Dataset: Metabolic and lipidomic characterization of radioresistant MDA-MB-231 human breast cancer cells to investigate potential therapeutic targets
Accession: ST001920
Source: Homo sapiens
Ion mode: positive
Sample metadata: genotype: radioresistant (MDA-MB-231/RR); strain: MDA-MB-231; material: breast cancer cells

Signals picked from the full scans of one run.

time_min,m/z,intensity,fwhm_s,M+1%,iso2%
1.14,507.3,3.2e4,2,-,-
1.14,822.3,2.5e4,9,-,-
1.14,778.3,2.3e4,3,-,-
1.14,719.9,2.7e4,2,-,-
1.14,790.0,2.7e4,3,-,-
1.14,805.5,2.4e4,2,-,-
1.14,640.2,2.3e4,14,-,-
1.14,792.4,2.3e4,5,-,-
1.14,597.0,2.2e4,5,-,-
1.14,780.3,2.2e4,7,-,-
1.14,704.7,2.0e4,2,-,-
1.14,642.4,2.0e4,13,-,-
1.14,1069.7,2.0e4,5,-,-
1.15,759.8,3.6e4,4,-,-
1.15,595.6,3.4e4,9,-,-
1.15,1033.3,2.2e4,3,99,-
1.15,821.8,2.1e4,3,-,-
1.15,828.5,2.0e4,4,-,-
1.15,821.6,3.0e4,3,-,-
1.15,704.3,2.7e4,10,-,-
1.15,824.9,2.6e4,15,-,-
1.15,583.0,2.1e4,9,-,-
1.15,921.3,2.1e4,2,-,-
1.15,843.8,2.1e4,4,-,-
1.15,834.5,3.3e4,4,-,-
1.15,626.7,2.5e4,1,-,-
1.15,585.7,2.5e4,3,-,-
1.15,640.3,2.1e4,5,-,-
1.15,616.1,3.2e4,1,63,-
1.15,733.5,2.9e4,7,-,-
1.15,985.4,2.7e4,1,-,-
1.15,639.4,2.2e4,3,-,-
1.15,792.7,2.0e4,1,-,-
1.15,773.6,2.0e4,4,-,-
1.15,746.5,3.7e4,6,56,-
1.15,746.6,3.4e4,6,60,-
1.15,704.4,2.9e4,6,-,-
1.15,894.2,2.4e4,3,-,-
1.15,596.1,2.2e4,3,-,-
1.15,907.8,2.2e4,1,-,-
